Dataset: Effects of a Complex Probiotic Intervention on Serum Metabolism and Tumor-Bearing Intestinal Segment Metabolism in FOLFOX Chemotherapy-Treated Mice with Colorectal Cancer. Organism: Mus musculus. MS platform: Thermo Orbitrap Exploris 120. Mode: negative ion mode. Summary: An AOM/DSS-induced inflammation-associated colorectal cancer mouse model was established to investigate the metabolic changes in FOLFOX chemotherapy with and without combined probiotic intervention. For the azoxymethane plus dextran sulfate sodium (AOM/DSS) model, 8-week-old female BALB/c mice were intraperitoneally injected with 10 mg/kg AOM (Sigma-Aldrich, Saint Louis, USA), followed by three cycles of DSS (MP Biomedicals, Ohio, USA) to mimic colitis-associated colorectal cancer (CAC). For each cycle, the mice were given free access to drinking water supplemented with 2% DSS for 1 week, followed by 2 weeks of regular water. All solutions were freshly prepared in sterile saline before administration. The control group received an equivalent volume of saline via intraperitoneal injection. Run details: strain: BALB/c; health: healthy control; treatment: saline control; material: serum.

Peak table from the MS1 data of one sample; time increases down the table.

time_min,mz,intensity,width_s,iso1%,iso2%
4.13,96.950,1.0e5,3,-,-
4.13,488.754,1.0e5,4,-,-
4.13,162.048,6.7e4,9,-,-
4.13,294.886,6.6e4,4,-,-
4.13,178.962,6.4e4,5,-,-
4.13,71.013,5.6e4,5,-,-
4.13,90.009,5.6e4,6,-,-
4.13,142.050,4.7e4,7,-,-
4.13,125.024,4.3e4,16,-,-
4.13,101.060,3.9e4,4,-,-
4.13,79.955,3.6e4,3,-,-
4.13,157.123,3.6e4,6,-,-
4.13,329.247,3.6e4,5,-,-
4.13,160.061,3.1e4,11,-,-
4.13,95.952,3.0e4,4,-,-
4.13,135.044,2.9e4,8,-,-
4.13,133.105,2.9e4,5,-,-
4.15,141.016,1.6e6,16,-,-
4.15,89.024,1.4e6,5,4,-
4.15,472.780,6.4e5,4,-,-
4.15,576.755,5.1e5,4,-,-
4.15,592.729,4.7e5,4,-,-
4.15,196.884,2.8e5,4,-,-
4.15,696.704,2.4e5,4,-,-
4.15,712.678,2.2e5,4,-,-
4.15,103.040,1.9e5,8,-,-
4.15,176.933,1.8e5,4,-,-
4.15,130.087,1.5e5,9,-,-
4.15,832.626,1.5e5,2,-,-
4.15,594.725,1.4e5,4,-,-
4.15,112.051,1.3e5,7,-,-
4.15,608.703,1.3e5,3,-,-
4.15,578.751,1.0e5,3,-,-
4.15,728.651,1.0e5,2,-,-
4.15,816.651,8.2e4,3,-,-
4.15,698.700,7.5e4,3,-,-
4.15,534.783,5.6e4,2,-,-
4.15,171.102,5.5e4,7,-,-
4.15,147.946,4.9e4,5,-,-
4.15,328.235,3.9e4,9,-,-
4.15,129.055,3.2e4,6,-,-
4.15,199.169,3.1e4,8,-,-
4.15,297.278,3.0e4,7,-,-
4.15,307.263,2.5e4,10,-,-
4.15,223.027,2.5e4,8,-,-
4.15,197.117,2.4e4,9,-,-
4.16,254.910,4.8e5,3,-,-
4.16,253.913,4.6e5,3,-,-
4.16,304.981,3.9e5,2,-,-
4.16,274.103,2.9e5,4,12,-
4.16,158.993,2.9e5,6,-,-
4.16,116.071,1.6e5,7,-,-
4.16,272.918,1.5e5,2,-,-
4.16,207.014,1.4e5,7,-,-
4.16,99.006,1.1e5,8,-,-
4.16,238.890,1.0e5,5,-,-
4.16,94.980,9.2e4,7,-,-
4.16,298.915,8.8e4,3,-,-
4.16,113.024,8.3e4,6,-,-
4.16,305.247,6.7e4,14,-,-
4.16,251.866,6.7e4,4,-,-
4.16,128.035,6.7e4,8,-,-
4.16,98.024,5.5e4,6,-,-
4.16,372.070,5.3e4,2,-,-
4.16,111.019,5.1e4,9,-,-
4.16,356.887,4.9e4,4,-,-
4.16,75.008,4.6e4,7,-,-
4.16,105.989,4.3e4,4,-,-
4.16,115.040,4.2e4,9,-,-
4.16,87.008,4.2e4,8,-,-
4.16,256.959,4.0e4,5,-,-
4.16,125.899,4.0e4,9,-,-
4.16,149.046,3.8e4,7,-,-
4.16,122.024,3.6e4,10,-,-
4.16,130.050,3.0e4,7,-,-
4.16,112.040,3.0e4,9,-,-
4.16,143.107,2.4e4,6,-,-
4.16,143.071,2.2e4,9,-,-
4.16,116.035,2.2e4,4,-,-
4.16,157.086,2.1e4,15,-,-
4.17,348.915,8.8e5,3,20,7
4.17,269.941,7.8e5,3,-,-
4.17,101.024,5.8e5,16,5,-
4.17,198.953,4.0e5,4,-,-
4.17,312.985,3.8e5,3,11,-
4.17,271.937,3.4e5,2,17,-
4.17,310.853,2.6e5,5,-,-
4.17,177.003,2.3e5,3,-,-
4.17,135.029,2.2e5,3,-,-
4.17,347.919,2.0e5,2,-,-
4.17,306.855,1.9e5,2,-,-
4.17,260.872,1.9e5,7,-,-
4.17,272.935,1.8e5,2,-,-
4.17,240.870,1.6e5,2,-,-
4.17,390.831,1.6e5,2,-,-
4.17,220.938,1.6e5,5,-,-
4.17,392.922,1.5e5,5,-,-
4.17,372.969,1.5e5,2,-,-
4.17,115.003,1.3e5,7,-,-
4.17,237.870,1.3e5,6,-,-
4.17,311.855,1.3e5,2,-,-
4.17,351.072,1.2e5,4,-,-
4.17,426.893,1.2e5,2,-,-
4.17,238.869,1.2e5,6,-,-
4.17,200.944,1.1e5,10,-,-
4.17,384.833,1.1e5,2,-,-
4.17,387.832,1.1e5,2,-,-
4.17,197.957,1.1e5,4,-,-
4.17,314.945,1.0e5,5,-,-
4.17,294.992,9.9e4,2,-,-
4.17,389.832,9.9e4,2,-,-
4.17,116.982,9.8e4,5,-,-
4.17,112.937,9.6e4,5,-,-
4.17,273.882,8.6e4,3,-,-
4.17,143.034,8.4e4,13,-,-
4.17,311.988,8.1e4,2,-,-
4.17,181.937,7.8e4,3,-,-
4.17,390.962,7.5e4,2,-,-
4.17,82.954,7.3e4,4,-,-
4.17,391.925,7.2e4,5,-,-
4.17,283.067,7.1e4,7,-,-
4.17,121.029,6.5e4,10,-,-
4.17,242.872,6.5e4,2,-,-
4.17,386.831,6.4e4,2,-,-
4.17,239.870,5.3e4,2,-,-
4.17,342.875,5.2e4,4,-,-
4.17,208.937,5.2e4,4,-,-
4.17,392.834,5.0e4,3,-,-
4.17,236.869,4.8e4,3,-,-
4.17,258.920,4.2e4,2,-,-
4.17,303.130,3.7e4,4,-,-
4.17,321.063,3.3e4,4,-,-
4.17,146.045,3.0e4,9,-,-
4.17,233.077,2.9e4,3,-,-
4.17,325.183,2.9e4,9,-,-
4.17,148.954,2.7e4,3,-,-
4.17,216.918,2.6e4,5,-,-
4.17,355.031,2.5e4,3,-,-
4.17,440.851,2.5e4,5,-,-
4.17,296.085,2.5e4,5,-,-
4.17,363.036,2.4e4,4,-,-
4.17,350.076,2.3e4,3,-,-
4.17,285.921,2.1e4,6,-,-
4.18,287.952,1.7e6,3,-,-
4.18,133.014,1.4e6,14,4,-
4.18,366.925,1.4e6,3,21,8
4.18,210.971,9.5e5,19,-,-
4.18,289.948,8.1e5,3,14,-
4.18,330.995,7.5e5,3,14,-
4.18,282.974,4.4e5,5,-,-
4.18,272.882,4.4e5,3,-,-
4.18,290.945,4.1e5,3,-,-
4.18,191.019,3.6e5,5,7,-
4.18,365.929,3.5e5,3,-,-
4.18,209.975,2.3e5,36,-,-
4.18,314.964,2.1e5,3,-,-
4.18,444.903,1.9e5,3,25,-
4.18,329.999,1.8e5,3,-,-
4.18,408.972,1.6e5,3,21,-
4.18,235.008,1.3e5,5,-,-
4.18,192.961,1.2e5,3,-,-
4.18,236.987,9.5e4,4,-,-
4.18,132.030,9.3e4,7,-,-
4.18,281.978,9.0e4,5,-,-
4.18,282.947,7.9e4,9,-,-
4.18,145.014,7.7e4,22,-,-
4.18,216.964,6.2e4,3,-,-
4.18,333.058,6.1e4,2,-,-
4.18,360.951,4.9e4,3,-,-
4.18,138.987,4.6e4,14,-,-
4.18,407.976,4.6e4,3,-,-
4.18,443.906,4.3e4,3,-,-
4.18,283.974,4.3e4,8,-,-
4.18,211.970,4.2e4,16,-,-
4.18,196.902,4.2e4,5,-,-
4.18,212.968,4.1e4,6,-,-
4.18,166.014,4.1e4,9,-,-
4.18,171.910,3.8e4,13,-,-
4.18,234.011,3.6e4,4,-,-
4.18,358.850,2.8e4,5,-,-
4.18,486.949,2.8e4,2,-,-
4.18,253.018,2.8e4,18,-,-
4.18,203.055,2.6e4,7,-,-
4.18,284.971,2.5e4,3,-,-
4.20,262.952,2.6e5,7,-,-
4.20,173.965,1.2e5,35,-,-
4.20,340.930,1.1e5,7,-,-
4.20,304.999,3.1e4,8,-,-
4.21,200.964,1.2e5,9,-,-
4.21,364.950,3.0e4,9,-,-
4.21,252.900,2.9e4,8,-,-
4.21,243.894,2.6e4,6,-,-
4.22,111.008,4.7e5,5,6,-
4.22,85.029,4.1e5,4,3,-
4.22,101.980,7.6e4,13,-,-
4.22,187.024,2.6e4,9,-,-
4.22,189.012,2.4e4,15,-,-
4.24,303.082,2.7e5,2,-,-
4.24,212.980,2.4e5,3,-,-
4.24,285.072,1.8e5,2,-,-
4.24,171.006,9.4e4,10,-,-
4.24,328.983,2.6e4,25,-,-
4.25,335.042,3.7e4,5,-,-
4.28,146.965,8.5e5,6,-,-
4.28,85.029,1.8e5,6,-,-
4.28,189.040,4.9e4,3,-,-
4.29,89.024,4.8e5,6,-,-
4.29,162.030,5.2e4,48,-,-
4.29,300.048,2.4e4,6,-,-
4.30,595.769,4.7e4,6,57,-
4.30,229.009,3.9e4,3,-,-
4.30,246.980,3.1e4,28,-,-
4.32,175.024,9.0e5,4,6,-
4.32,157.014,9.6e4,4,-,-
4.32,274.975,3.2e4,33,-,-
4.32,230.038,2.4e4,26,-,-
4.33,181.009,2.7e4,35,-,-
4.33,192.972,2.1e4,33,-,-
4.34,345.014,2.6e4,32,-,-
4.40,794.822,1.3e5,3,85,-
4.40,616.191,4.5e4,3,60,-
4.44,387.025,2.7e4,38,-,-
4.44,344.957,2.5e4,38,-,-
4.45,146.965,1.1e6,11,-,-
4.45,158.993,1.4e5,6,-,-
4.45,660.290,8.2e4,3,60,-
4.45,710.814,7.0e4,6,75,-
4.45,290.953,2.2e4,5,-,-
4.49,305.022,2.7e4,41,-,-
4.51,174.988,1.8e5,16,-,-
4.52,781.317,3.3e5,4,90,-
4.53,792.307,3.6e4,3,-,-
4.55,89.024,7.2e5,5,-,-
4.55,239.039,9.9e4,41,-,-
4.55,803.829,9.4e4,3,84,-
4.56,818.850,1.5e6,5,80,-
4.56,829.841,1.5e5,5,78,-
4.56,545.565,1.2e5,5,88,-
4.56,90.984,5.8e4,4,-,-
4.56,787.315,3.6e4,7,41,-
4.56,859.367,3.1e4,2,-,-
4.56,203.103,2.8e4,13,-,-
4.56,254.014,2.1e4,54,-,-
4.57,141.016,9.6e5,48,-,-
4.57,768.327,3.4e5,5,74,-
4.57,840.832,5.5e4,5,114,-
4.57,837.827,4.8e4,5,90,-
4.57,91.039,4.2e4,4,-,-
4.57,848.818,3.7e4,4,72,-
4.57,859.810,2.9e4,4,-,-
4.57,779.318,2.6e4,5,83,-
4.59,796.321,7.5e4,5,88,-
4.59,673.704,5.1e4,5,60,-
4.59,1089.150,3.9e4,20,-,-
4.59,381.008,2.8e4,40,-,-
4.59,89.991,2.7e4,18,-,-
4.59,1089.278,2.7e4,9,-,-
4.59,851.822,2.6e4,4,101,-
4.60,117.019,1.4e5,21,-,-
4.60,896.901,1.2e5,5,85,-
4.60,899.877,6.1e4,3,98,-
4.60,161.008,4.4e4,18,-,-
4.60,299.005,3.2e4,33,-,-
4.60,787.818,2.8e4,8,-,-
4.61,804.319,3.0e5,3,67,-
4.61,967.687,7.7e4,12,-,-
4.61,373.042,3.6e4,13,-,-
4.61,870.918,3.2e4,17,-,-
4.61,171.066,2.8e4,42,-,-
4.61,968.134,2.7e4,3,-,-
4.61,236.986,2.5e4,11,-,-
4.63,1088.899,4.9e4,19,-,-
4.63,170.990,2.2e4,30,-,-
4.63,234.975,2.1e4,69,-,-
4.63,259.021,2.1e4,14,-,-
4.64,1088.648,6.1e4,19,-,-
4.64,242.079,3.4e4,8,-,-
4.64,302.146,2.4e4,7,-,-
4.65,1088.774,1.1e5,9,-,-
4.65,1088.525,9.7e4,6,-,-
4.65,967.799,5.2e4,14,-,-
4.65,968.021,4.7e4,9,-,-
4.65,290.952,4.3e4,13,-,-
4.65,870.718,3.5e4,12,-,-
4.65,1090.904,2.7e4,10,-,-
4.65,870.820,2.7e4,16,-,-
4.65,274.989,2.5e4,19,-,-
4.65,1090.781,2.4e4,14,-,-
4.66,1088.400,3.4e4,9,48,-
4.66,378.962,2.8e4,21,-,-
4.68,88.988,1.0e6,12,-,-
4.68,116.071,1.1e5,62,-,-
4.68,967.577,7.0e4,6,-,-
4.68,274.140,6.7e4,9,-,-
4.68,967.910,5.3e4,19,-,-
4.68,304.999,4.1e4,17,-,-
4.68,163.024,3.5e4,22,-,-
4.68,967.355,3.4e4,15,54,-
4.68,75.008,2.4e4,45,-,-
4.69,147.029,9.2e4,42,-,-
4.69,824.250,6.5e4,3,83,-
4.69,871.118,3.5e4,7,-,-
4.69,239.015,2.9e4,22,-,-
4.69,284.971,2.5e4,13,-,-
4.69,382.976,2.1e4,12,-,-
4.71,360.951,3.1e4,20,-,-
4.72,967.465,4.4e4,18,-,-
4.72,871.019,2.3e4,16,-,-
4.72,969.356,2.2e4,8,-,-
4.73,205.034,4.6e4,21,-,-
4.73,368.058,2.5e4,17,-,-
4.73,223.019,2.5e4,44,-,-
4.74,611.143,5.0e4,16,-,-
4.74,1089.024,3.9e4,20,-,-
4.74,236.064,3.4e4,28,-,-
4.76,155.001,2.9e5,20,-,-
4.76,425.079,7.3e4,16,-,-
4.77,96.969,1.3e5,8,-,-
4.77,281.239,3.6e4,35,-,-
4.77,191.028,2.9e4,15,-,-
4.78,89.024,9.0e5,40,-,-
4.78,340.930,1.0e5,19,-,-
4.78,270.002,4.4e4,37,-,-
4.78,222.069,2.2e4,49,-,-
4.78,969.692,2.2e4,6,-,-
4.80,372.969,1.2e5,9,-,-
4.80,293.996,6.4e4,11,-,-
4.80,282.957,2.8e4,15,-,-
4.80,177.040,2.2e4,40,-,-
4.81,371.973,2.7e4,10,-,-
4.81,385.006,2.1e4,12,-,-
4.82,111.008,2.4e5,11,5,-
4.82,294.992,2.3e5,12,10,-
4.82,82.954,7.9e4,24,-,-
4.82,216.059,4.2e4,9,-,-
4.82,90.027,3.7e4,43,-,-
4.82,118.998,3.2e4,34,-,-
4.82,968.133,3.2e4,11,-,-
4.82,78.959,2.9e4,32,-,-
4.83,131.082,1.7e5,16,7,-
4.83,96.969,1.6e5,18,-,-
4.83,213.085,5.2e4,8,-,-
4.83,87.008,4.8e4,40,-,-
4.83,178.972,3.8e4,25,-,-
4.83,155.065,2.7e4,34,-,-
4.83,1088.276,2.3e4,20,-,-
4.85,191.055,2.1e4,49,-,-
4.86,193.023,9.4e4,27,-,-
4.87,255.106,9.7e4,23,-,-
4.87,305.047,2.8e4,16,-,-
4.87,252.923,2.3e4,11,-,-
4.88,173.104,3.9e5,19,8,-
4.88,154.061,3.3e5,43,-,-
4.88,189.124,2.9e4,10,-,-
4.90,258.081,4.3e4,19,-,-
4.91,242.051,4.3e4,55,-,-
4.91,293.062,2.9e4,13,-,-
4.92,277.999,5.7e5,39,-,-
4.92,307.150,8.5e4,22,17,-
4.92,320.046,5.0e4,21,-,-
4.92,871.020,3.1e4,2,-,-
4.92,328.026,2.4e4,33,-,-
4.93,356.170,6.0e4,47,-,-
4.93,469.159,2.4e4,21,-,-
4.95,145.098,5.8e5,15,6,-
4.95,230.075,9.6e4,28,-,-
4.95,348.041,6.2e4,25,-,-
4.95,265.056,2.8e4,13,-,-
4.95,451.873,2.1e4,24,-,-
4.96,313.184,4.0e4,14,-,-
4.96,341.190,3.4e4,13,-,-
4.96,496.159,2.3e4,22,-,-
4.96,369.096,2.2e4,28,-,-
4.97,398.122,9.1e4,31,-,-
4.97,337.966,2.1e4,19,-,-
4.98,355.976,2.2e5,22,20,-
4.98,319.062,1.2e5,21,12,-
4.98,337.109,2.2e4,14,-,-
4.98,156.001,2.1e4,37,-,-
5.01,247.989,4.0e5,26,-,-
5.01,330.030,7.5e4,26,15,-
5.01,229.978,2.3e4,27,-,-
5.01,271.080,2.1e4,19,-,-
5.02,227.004,8.8e4,37,-,-
5.02,174.946,5.4e4,30,-,-
5.02,249.986,3.6e4,23,-,-
5.02,968.023,2.5e4,11,-,-
5.03,295.919,1.3e5,31,-,-
5.04,325.966,1.4e5,22,21,-
5.04,227.100,1.1e5,27,11,-
5.04,278.998,5.6e4,30,-,-
5.06,313.930,1.8e6,33,-,-
5.06,373.896,1.2e5,23,-,-
5.06,392.906,1.1e5,28,-,-
5.06,307.955,5.7e4,23,-,-
5.06,433.954,4.4e4,19,-,-
5.06,248.988,4.3e4,26,-,-
5.06,357.972,2.5e4,22,-,-
5.06,374.895,2.3e4,29,-,-
5.07,237.949,1.4e5,49,-,-
